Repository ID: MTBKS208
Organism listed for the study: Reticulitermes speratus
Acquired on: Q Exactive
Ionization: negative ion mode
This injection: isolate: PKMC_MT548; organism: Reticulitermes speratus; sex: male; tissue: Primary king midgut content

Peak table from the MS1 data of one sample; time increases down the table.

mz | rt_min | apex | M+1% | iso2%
442.8120 | 47.60 | 1.9e4 | - | -
332.8491 | 47.60 | 1.8e4 | - | -
310.8573 | 47.60 | 1.8e4 | - | -
248.8877 | 47.60 | 1.7e4 | - | -
339.8380 | 47.60 | 1.5e4 | - | -
388.8403 | 47.60 | 1.4e4 | - | -
474.8355 | 47.60 | 1.4e4 | - | -
315.8329 | 47.82 | 1.3e4 | - | -
279.8565 | 47.85 | 2.5e4 | - | -
658.7132 | 47.87 | 3.7e4 | - | -
225.9596 | 47.87 | 3.4e4 | - | -
324.9990 | 47.87 | 3.0e4 | - | -
349.8667 | 47.87 | 2.8e4 | - | -
582.7450 | 47.87 | 2.7e4 | - | -
381.8587 | 47.87 | 2.6e4 | - | -
229.9366 | 47.87 | 2.5e4 | - | -
274.8897 | 47.87 | 2.5e4 | - | -
504.7591 | 47.87 | 2.0e4 | - | -
401.9244 | 47.87 | 1.8e4 | - | -
465.7855 | 47.87 | 1.7e4 | - | -
463.7670 | 47.87 | 1.7e4 | - | -
517.8327 | 47.87 | 1.6e4 | - | -
482.8099 | 47.87 | 1.5e4 | - | -
500.8050 | 47.87 | 1.4e4 | - | -
253.9547 | 47.87 | 1.3e4 | - | -
496.7880 | 47.91 | 3.9e4 | - | -
553.7408 | 47.91 | 3.8e4 | - | -
571.8837 | 47.91 | 3.5e4 | - | -
656.7149 | 47.91 | 2.2e4 | - | -
497.7863 | 47.91 | 2.1e4 | - | -
424.8171 | 47.91 | 1.7e4 | - | -
398.8763 | 47.91 | 1.6e4 | - | -
252.9160 | 47.95 | 3.4e4 | - | -
483.8312 | 47.95 | 3.3e4 | - | -
467.7842 | 47.95 | 3.2e4 | - | -
236.9293 | 47.95 | 3.1e4 | - | -
241.9459 | 47.95 | 3.0e4 | - | -
543.7807 | 47.95 | 2.9e4 | - | -
537.7667 | 47.95 | 2.7e4 | - | -
529.8009 | 47.95 | 2.6e4 | - | -
360.9756 | 47.95 | 2.4e4 | - | -
484.8329 | 47.95 | 2.4e4 | 31 | -
440.7911 | 47.95 | 2.3e4 | - | -
265.8507 | 47.95 | 2.3e4 | - | -
363.9546 | 47.95 | 2.0e4 | - | -
227.8938 | 47.95 | 1.7e4 | - | -
395.9269 | 47.95 | 1.5e4 | - | -
368.0225 | 47.95 | 1.4e4 | - | -
317.8907 | 47.95 | 1.3e4 | - | -
348.9840 | 47.98 | 3.6e4 | - | -
427.8553 | 48.15 | 1.6e4 | - | -
336.8583 | 48.17 | 3.3e4 | - | -
377.8443 | 48.19 | 1.4e4 | - | -
243.8796 | 48.28 | 1.3e4 | - | -
335.8616 | 48.47 | 3.0e4 | - | -
338.8579 | 48.47 | 2.4e4 | - | -
488.8074 | 48.47 | 2.0e4 | - | -
274.8899 | 48.47 | 1.6e4 | - | -
417.9887 | 48.52 | 1.5e4 | - | -
428.9333 | 48.61 | 1.3e4 | - | -
475.9857 | 48.64 | 1.5e4 | - | -
340.8353 | 48.72 | 1.8e4 | - | -
404.8467 | 48.72 | 1.3e4 | - | -
502.7793 | 48.83 | 2.1e4 | - | -
257.9131 | 48.83 | 1.4e4 | - | -
529.8016 | 48.83 | 1.3e4 | - | -
391.9881 | 48.83 | 1.3e4 | - | -
297.8269 | 48.98 | 1.7e4 | - | -
652.3124 | 48.98 | 1.4e4 | - | -
335.8618 | 49.00 | 3.8e4 | - | -
340.8353 | 49.00 | 3.6e4 | - | -
488.8075 | 49.00 | 3.0e4 | - | -
404.8462 | 49.00 | 2.7e4 | - | -
349.8667 | 49.00 | 2.6e4 | - | -
334.8636 | 49.00 | 2.1e4 | - | -
375.8427 | 49.00 | 2.1e4 | - | -
350.9104 | 49.00 | 2.1e4 | - | -
504.7811 | 49.00 | 1.9e4 | - | -
566.7705 | 49.00 | 1.9e4 | - | -
472.8340 | 49.00 | 1.9e4 | - | -
340.8542 | 49.00 | 1.5e4 | - | -
506.7840 | 49.00 | 1.3e4 | - | -
553.8877 | 49.00 | 1.3e4 | - | -
502.7595 | 49.00 | 1.3e4 | - | -
442.8116 | 49.32 | 1.5e4 | - | -
521.7733 | 49.32 | 1.4e4 | - | -
363.9521 | 49.50 | 1.4e4 | - | -
508.7784 | 49.50 | 1.3e4 | - | -
521.7736 | 49.63 | 1.6e4 | - | -
523.7745 | 49.63 | 1.6e4 | - | -
295.0431 | 49.63 | 1.4e4 | - | -
459.8040 | 49.68 | 1.6e4 | - | -
231.8707 | 49.77 | 1.4e4 | - | -
256.8929 | 49.88 | 1.3e4 | - | -
340.8356 | 49.96 | 1.9e4 | - | -
504.7804 | 49.96 | 1.8e4 | - | -
410.9564 | 49.96 | 1.4e4 | - | -
349.8670 | 49.99 | 3.5e4 | - | -
453.7864 | 49.99 | 2.6e4 | - | -
326.8296 | 49.99 | 2.4e4 | - | -
503.9455 | 50.02 | 1.9e4 | - | -
554.0600 | 50.19 | 1.3e4 | - | -
475.9451 | 50.19 | 1.3e4 | - | -
433.9996 | 50.25 | 1.4e4 | - | -
428.8872 | 50.28 | 2.4e4 | - | -
382.8826 | 50.28 | 1.4e4 | - | -
553.8881 | 50.37 | 1.5e4 | - | -
343.0447 | 50.40 | 1.6e4 | - | -
491.2618 | 50.45 | 1.4e4 | - | -
363.9542 | 50.53 | 1.7e4 | - | -
487.9714 | 50.59 | 1.8e4 | - | -
364.9098 | 50.62 | 1.3e4 | - | -
482.7884 | 50.66 | 2.3e4 | - | -
334.8635 | 50.66 | 2.3e4 | - | -
484.7884 | 50.66 | 1.7e4 | - | -
310.8572 | 50.66 | 1.3e4 | - | -
386.8407 | 50.66 | 1.3e4 | - | -
349.8667 | 50.69 | 3.6e4 | 20 | -
537.7473 | 50.69 | 1.6e4 | - | -
391.8168 | 50.69 | 1.3e4 | - | -
326.8296 | 50.73 | 1.7e4 | - | -
278.9024 | 50.73 | 1.6e4 | - | -
371.9981 | 50.75 | 1.4e4 | - | -
340.8594 | 50.85 | 1.4e4 | - | -
434.8917 | 50.91 | 1.3e4 | - | -
331.9321 | 50.95 | 2.1e4 | - | -
539.7477 | 51.03 | 1.3e4 | - | -
482.7887 | 51.08 | 1.3e4 | - | -
404.8459 | 51.11 | 2.2e4 | - | -
488.8070 | 51.11 | 2.0e4 | - | -
452.7891 | 51.11 | 1.6e4 | - | -
231.0056 | 51.17 | 1.4e4 | - | -
656.7149 | 51.21 | 3.1e4 | - | -
353.8553 | 51.21 | 2.4e4 | - | -
399.8536 | 51.21 | 2.3e4 | - | -
621.7290 | 51.21 | 2.2e4 | - | -
450.8660 | 51.21 | 2.2e4 | - | -
381.8585 | 51.21 | 2.0e4 | - | -
433.9997 | 51.21 | 1.8e4 | - | -
256.9392 | 51.21 | 1.4e4 | - | -
501.7519 | 51.21 | 1.4e4 | 85 | -
466.8638 | 51.21 | 1.4e4 | - | -
364.9094 | 51.21 | 1.3e4 | - | -
463.7669 | 51.25 | 2.5e4 | - | -
529.8012 | 51.25 | 2.2e4 | - | -
399.9267 | 51.25 | 1.8e4 | - | -
551.7460 | 51.25 | 1.7e4 | - | -
229.9366 | 51.25 | 1.4e4 | - | -
316.9084 | 51.25 | 1.4e4 | - | -
421.9813 | 51.25 | 1.4e4 | - | -
332.9216 | 51.28 | 1.6e4 | - | -
239.1285 | 51.31 | 1.3e4 | - | -
333.9390 | 51.33 | 1.3e4 | - | -
411.9524 | 51.36 | 2.3e4 | - | -
409.0358 | 51.36 | 1.5e4 | - | -
373.9789 | 51.40 | 2.8e4 | - | -
326.8295 | 51.40 | 1.5e4 | - | -
537.7468 | 51.40 | 1.4e4 | - | -
350.9104 | 51.43 | 2.9e4 | - | -
351.8672 | 51.47 | 1.3e4 | - | -
469.9658 | 51.53 | 1.4e4 | - | -
253.1442 | 51.53 | 1.4e4 | - | -
452.2934 | 51.65 | 2.4e4 | - | -
504.7805 | 51.67 | 1.7e4 | - | -
297.8269 | 51.71 | 3.7e4 | - | -
404.8456 | 51.71 | 3.5e4 | - | -
375.8428 | 51.71 | 3.4e4 | - | -
340.8354 | 51.71 | 3.3e4 | - | -
340.8544 | 51.71 | 3.2e4 | - | -
494.7889 | 51.71 | 3.2e4 | - | -
324.8456 | 51.71 | 3.2e4 | - | -
274.8898 | 51.71 | 3.0e4 | - | -
486.7863 | 51.71 | 2.9e4 | - | -
537.7469 | 51.71 | 2.6e4 | - | -
488.8068 | 51.71 | 2.6e4 | - | -
521.7732 | 51.71 | 2.5e4 | - | -
481.7911 | 51.71 | 2.5e4 | - | -
358.8509 | 51.71 | 2.5e4 | - | -
386.8409 | 51.71 | 2.4e4 | - | -
382.8823 | 51.71 | 2.2e4 | - | -
339.8379 | 51.71 | 1.8e4 | - | -
452.7892 | 51.71 | 1.8e4 | - | -
399.8845 | 51.71 | 1.8e4 | - | -
544.8070 | 51.71 | 1.7e4 | - | -
328.8290 | 51.71 | 1.7e4 | - | -
379.8766 | 51.71 | 1.5e4 | - | -
613.7152 | 51.71 | 1.4e4 | - | -
487.8096 | 51.71 | 1.3e4 | - | -
440.7910 | 51.81 | 1.5e4 | - | -
395.9263 | 51.84 | 1.7e4 | - | -
518.9004 | 51.87 | 1.4e4 | - | -
343.0534 | 51.87 | 1.3e4 | - | -
256.8930 | 51.87 | 1.3e4 | - | -
501.7515 | 51.90 | 1.4e4 | - | -
434.0361 | 51.90 | 1.4e4 | - | -
326.8294 | 51.96 | 2.4e4 | - | -
401.0437 | 51.96 | 1.8e4 | - | -
515.7716 | 51.96 | 1.6e4 | - | -
506.0767 | 51.96 | 1.6e4 | - | -
584.7440 | 51.96 | 1.5e4 | - | -
486.7870 | 51.96 | 1.4e4 | - | -
443.8293 | 51.96 | 1.3e4 | - | -
379.8765 | 51.96 | 1.3e4 | - | -
391.8171 | 51.99 | 1.3e4 | - | -
377.8441 | 51.99 | 1.3e4 | - | -
475.9851 | 51.99 | 1.3e4 | - | -
391.9859 | 52.15 | 1.4e4 | - | -
553.8878 | 52.25 | 1.9e4 | - | -
343.0089 | 52.25 | 1.6e4 | - | -
554.0597 | 52.25 | 1.5e4 | - | -
278.9024 | 52.25 | 1.4e4 | - | -
494.7888 | 52.28 | 3.7e4 | - | -
537.7467 | 52.28 | 3.7e4 | - | -
305.8605 | 52.28 | 3.5e4 | - | -
586.8539 | 52.28 | 3.4e4 | - | -
334.8632 | 52.28 | 3.3e4 | - | -
321.9078 | 52.28 | 3.0e4 | - | -
404.8456 | 52.28 | 2.9e4 | - | -
428.8868 | 52.28 | 2.8e4 | - | -
340.8537 | 52.28 | 2.7e4 | - | -
469.9259 | 52.28 | 2.7e4 | - | -
504.7805 | 52.28 | 2.6e4 | - | -
385.8329 | 52.28 | 2.6e4 | - | -
521.7723 | 52.28 | 2.5e4 | - | -
486.7855 | 52.28 | 2.4e4 | - | -
488.8069 | 52.28 | 2.3e4 | - | -
382.8820 | 52.28 | 2.3e4 | - | -
544.8061 | 52.28 | 2.2e4 | - | -
424.9288 | 52.28 | 2.0e4 | - | -
328.8281 | 52.28 | 1.7e4 | - | -
339.8379 | 52.32 | 1.9e4 | - | -
340.2026 | 52.32 | 1.5e4 | - | -
488.7541 | 52.32 | 1.3e4 | - | -
613.7154 | 52.38 | 1.9e4 | - | -
395.7798 | 52.51 | 1.6e4 | - | -
545.9922 | 52.54 | 1.6e4 | - | -
434.8920 | 52.54 | 1.5e4 | - | -
297.8268 | 52.57 | 3.9e4 | - | -
453.7855 | 52.57 | 3.6e4 | - | -
326.8294 | 52.57 | 3.6e4 | - | -
274.8897 | 52.57 | 3.4e4 | - | -
334.8635 | 52.57 | 3.4e4 | - | -
494.7887 | 52.57 | 3.4e4 | - | -
382.8821 | 52.57 | 3.3e4 | - | -
340.8538 | 52.57 | 3.0e4 | - | -
385.8326 | 52.57 | 2.4e4 | - | -
502.7604 | 52.57 | 1.7e4 | - | -
339.8378 | 52.57 | 1.7e4 | - | -
351.8673 | 52.57 | 1.7e4 | - | -
452.7889 | 52.57 | 1.5e4 | - | -
274.8588 | 52.57 | 1.3e4 | - | -
507.7977 | 52.61 | 1.4e4 | - | -
468.0148 | 52.64 | 1.6e4 | - | -
364.9096 | 52.68 | 1.6e4 | - | -
300.0043 | 52.74 | 1.4e4 | - | -
617.7115 | 52.74 | 1.3e4 | - | -
305.8602 | 52.87 | 3.6e4 | - | -
350.9102 | 52.87 | 3.5e4 | - | -
321.9074 | 52.87 | 3.0e4 | - | -
484.7887 | 52.87 | 2.9e4 | - | -
486.7861 | 52.87 | 2.2e4 | - | -
611.7158 | 52.87 | 1.6e4 | - | -
610.2652 | 52.87 | 1.3e4 | - | -
495.0508 | 52.90 | 1.5e4 | - | -
466.8629 | 52.90 | 1.3e4 | - | -
231.9173 | 52.94 | 1.6e4 | - | -
395.9263 | 52.97 | 1.8e4 | - | -
520.7751 | 52.97 | 1.8e4 | - | -
463.7670 | 52.97 | 1.5e4 | - | -
471.8351 | 53.00 | 1.5e4 | - | -
744.6692 | 53.04 | 2.0e4 | - | -
324.9644 | 53.07 | 1.8e4 | - | -
431.9957 | 53.07 | 1.6e4 | - | -
494.7890 | 53.13 | 3.7e4 | - | -
537.7472 | 53.13 | 1.9e4 | - | -
304.8690 | 53.13 | 1.4e4 | - | -
391.8171 | 53.17 | 1.7e4 | - | -
308.8574 | 53.17 | 1.7e4 | - | -
333.9391 | 53.17 | 1.3e4 | - | -
282.9502 | 53.20 | 1.5e4 | - | -
498.1782 | 53.23 | 1.6e4 | - | -
728.6957 | 53.23 | 1.4e4 | - | -
487.9714 | 53.23 | 1.3e4 | - | -
378.9800 | 53.36 | 2.1e4 | - | -
484.7883 | 53.43 | 3.7e4 | - | -
350.9103 | 53.43 | 3.6e4 | - | -
453.7856 | 53.43 | 3.6e4 | - | -
274.8898 | 53.43 | 2.8e4 | - | -
537.7468 | 53.43 | 2.4e4 | - | -
290.8533 | 53.43 | 2.2e4 | - | -
483.7936 | 53.43 | 2.2e4 | - | -
488.8066 | 53.43 | 1.9e4 | - | -
278.9022 | 53.43 | 1.8e4 | - | -
325.9594 | 53.43 | 1.5e4 | - | -
535.2259 | 53.43 | 1.4e4 | - | -
515.7708 | 53.43 | 1.4e4 | - | -
340.8538 | 53.47 | 3.2e4 | - | -
326.8294 | 53.47 | 2.4e4 | - | -
646.7139 | 53.47 | 1.4e4 | - | -
506.0765 | 53.47 | 1.4e4 | - | -
406.8460 | 53.47 | 1.3e4 | - | -
334.9552 | 53.50 | 1.6e4 | - | -
475.9452 | 53.50 | 1.4e4 | - | -
297.2431 | 53.50 | 1.4e4 | - | -
617.7106 | 53.53 | 1.5e4 | - | -
441.9735 | 53.53 | 1.4e4 | - | -
348.8952 | 53.53 | 1.4e4 | - | -
293.1759 | 53.56 | 2.5e4 | - | -
495.7904 | 53.62 | 1.4e4 | - | -
438.9282 | 53.66 | 1.6e4 | - | -
315.0495 | 53.66 | 1.5e4 | - | -
503.9454 | 53.66 | 1.3e4 | - | -
453.0039 | 53.66 | 1.3e4 | - | -
502.7608 | 53.69 | 1.5e4 | - | -
479.7410 | 53.69 | 1.4e4 | - | -
677.6977 | 53.69 | 1.3e4 | - | -
523.7733 | 53.72 | 1.4e4 | - | -
231.0870 | 53.72 | 1.4e4 | - | -
553.8876 | 53.72 | 1.4e4 | - | -
504.7797 | 53.72 | 1.3e4 | - | -
728.6953 | 53.72 | 1.3e4 | - | -
572.0649 | 53.76 | 1.3e4 | - | -
340.8594 | 53.82 | 2.1e4 | - | -
545.9917 | 53.86 | 1.9e4 | - | -
520.7753 | 53.86 | 1.7e4 | - | -
304.8693 | 53.86 | 1.4e4 | - | -
253.1443 | 53.86 | 1.3e4 | - | -
409.0358 | 53.86 | 1.3e4 | - | -
233.9463 | 53.86 | 1.3e4 | - | -
248.9215 | 53.89 | 2.1e4 | - | -
458.0723 | 53.89 | 1.5e4 | - | -
261.8509 | 53.92 | 2.0e4 | - | -
488.7542 | 53.92 | 1.9e4 | - | -
502.0820 | 53.92 | 1.8e4 | - | -
343.0448 | 53.96 | 1.9e4 | - | -
507.7966 | 53.96 | 1.8e4 | - | -
517.7729 | 53.96 | 1.4e4 | - | -
334.9555 | 53.96 | 1.3e4 | - | -
535.2256 | 53.99 | 1.6e4 | - | -
642.2837 | 53.99 | 1.4e4 | - | -
348.8688 | 53.99 | 1.3e4 | - | -
326.8297 | 54.02 | 2.9e4 | - | -
420.9854 | 54.02 | 2.5e4 | - | -
308.8577 | 54.02 | 2.4e4 | - | -
537.7467 | 54.02 | 2.3e4 | - | -
263.8658 | 54.02 | 2.2e4 | - | -
321.9072 | 54.02 | 2.2e4 | - | -
274.8587 | 54.02 | 2.1e4 | - | -
278.9870 | 54.02 | 1.8e4 | - | -
372.0074 | 54.02 | 1.8e4 | - | -
320.8638 | 54.02 | 1.5e4 | - | -
657.7155 | 54.02 | 1.4e4 | - | -
328.8288 | 54.02 | 1.3e4 | - | -
503.9455 | 54.02 | 1.3e4 | - | -
314.9697 | 54.02 | 1.3e4 | - | -
416.0257 | 54.05 | 1.6e4 | - | -
588.0386 | 54.05 | 1.4e4 | - | -
296.8819 | 54.09 | 2.0e4 | - | -
466.8631 | 54.09 | 1.6e4 | - | -
340.8567 | 54.12 | 2.5e4 | - | -
399.9263 | 54.15 | 1.6e4 | - | -
468.0148 | 54.19 | 2.6e4 | - | -
297.8687 | 54.19 | 2.0e4 | - | -
229.9366 | 54.19 | 1.9e4 | - | -
551.7459 | 54.19 | 1.4e4 | - | -
637.7028 | 54.19 | 1.3e4 | - | -
495.7900 | 54.22 | 1.8e4 | - | -
473.9496 | 54.22 | 1.7e4 | - | -
433.0774 | 54.26 | 2.7e4 | - | -
395.9265 | 54.26 | 2.3e4 | - | -
326.1872 | 54.26 | 2.2e4 | - | -
610.2654 | 54.26 | 1.9e4 | - | -
434.8921 | 54.26 | 1.8e4 | - | -
257.0515 | 54.26 | 1.5e4 | - | -
260.9160 | 54.29 | 1.8e4 | - | -
572.8864 | 54.29 | 1.7e4 | - | -
333.9391 | 54.29 | 1.4e4 | - | -
510.1862 | 54.29 | 1.4e4 | - | -
469.9256 | 54.32 | 4.0e4 | - | -
484.7883 | 54.32 | 3.9e4 | - | -
441.9305 | 54.32 | 3.6e4 | - | -
375.8426 | 54.32 | 3.6e4 | - | -
324.8457 | 54.32 | 3.5e4 | - | -
297.8269 | 54.32 | 3.4e4 | - | -
326.8297 | 54.32 | 3.3e4 | - | -
427.8790 | 54.32 | 3.2e4 | - | -
566.7703 | 54.32 | 2.8e4 | - | -
553.8871 | 54.32 | 2.6e4 | - | -
498.1783 | 54.32 | 2.4e4 | - | -
278.9027 | 54.32 | 2.0e4 | - | -
483.7942 | 54.32 | 1.9e4 | - | -
434.0361 | 54.32 | 1.7e4 | - | -
646.7134 | 54.32 | 1.7e4 | - | -
358.8509 | 54.32 | 1.6e4 | - | -
452.7889 | 54.32 | 1.5e4 | - | -
460.0357 | 54.32 | 1.5e4 | - | -
430.8949 | 54.32 | 1.3e4 | - | -
395.9078 | 54.36 | 3.6e4 | - | -
611.7165 | 54.36 | 3.0e4 | - | -
320.8857 | 54.36 | 2.1e4 | - | -
